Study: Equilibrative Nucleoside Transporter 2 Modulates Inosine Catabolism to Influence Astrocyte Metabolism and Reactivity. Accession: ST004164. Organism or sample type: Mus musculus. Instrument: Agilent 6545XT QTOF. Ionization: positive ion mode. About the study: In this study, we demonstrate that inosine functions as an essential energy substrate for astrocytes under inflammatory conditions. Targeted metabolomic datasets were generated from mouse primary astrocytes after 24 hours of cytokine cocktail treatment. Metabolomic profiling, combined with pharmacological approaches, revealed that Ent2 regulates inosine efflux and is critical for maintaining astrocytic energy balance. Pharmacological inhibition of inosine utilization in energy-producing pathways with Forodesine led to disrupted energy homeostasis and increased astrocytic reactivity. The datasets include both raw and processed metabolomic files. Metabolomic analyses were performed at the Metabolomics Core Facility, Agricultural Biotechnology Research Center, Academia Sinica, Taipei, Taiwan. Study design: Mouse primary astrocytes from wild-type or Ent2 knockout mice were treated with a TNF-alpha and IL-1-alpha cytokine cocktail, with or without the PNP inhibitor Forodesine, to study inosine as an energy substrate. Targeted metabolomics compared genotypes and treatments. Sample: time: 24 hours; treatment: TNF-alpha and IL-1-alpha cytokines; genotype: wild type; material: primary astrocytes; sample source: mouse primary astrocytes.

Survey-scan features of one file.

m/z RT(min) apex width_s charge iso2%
283.110 4.12 1.8e3 5 - -
199.036 4.12 1.4e3 6 - -
362.084 4.13 1.8e4 5 1 3
404.131 4.13 5.1e3 6 1 -
361.087 4.13 2.8e3 5 - -
357.212 4.22 5.3e3 10 - -
369.213 4.22 3.7e3 9 1 -
538.109 4.26 5.7e3 4 1 11
576.064 4.26 1.4e3 4 - -
112.112 4.30 9.0e3 75 - -
198.197 4.30 2.7e3 75 - -
203.223 4.32 5.2e3 75 - -
130.142 4.32 1.8e3 75 - -
127.123 4.40 1.1e4 75 - -
82.065 4.40 1.6e3 90 - -
98.097 4.41 1.0e4 83 - -
84.081 4.42 6.8e4 75 1 -
141.138 4.42 1.0e4 83 1 -
110.096 4.42 1.6e3 83 - -
139.123 4.43 5.5e3 91 - -
129.139 4.44 2.5e4 75 - -
72.081 4.45 7.4e3 75 - -
461.054 4.49 5.5e3 3 1 11
445.080 4.49 2.3e3 3 - -
258.181 4.49 1.7e3 7 - -
423.100 4.50 5.2e4 3 1 4
459.040 4.50 9.6e3 3 1 -
421.085 4.51 7.9e4 3 1 -
443.066 4.51 3.6e3 3 1 -
84.045 4.53 1.7e5 4 1 -
102.055 4.53 2.2e4 4 1 -
130.050 4.53 1.2e4 4 1 -
148.060 4.53 6.1e3 4 1 -
56.049 4.53 3.3e3 4 - -
85.028 4.53 3.2e3 4 - -
223.973 4.53 1.8e3 4 - -
245.954 4.54 2.9e3 4 - -
261.928 4.54 2.6e3 4 - -
176.875 4.59 4.7e3 4 - -
231.938 4.64 2.2e3 4 - -
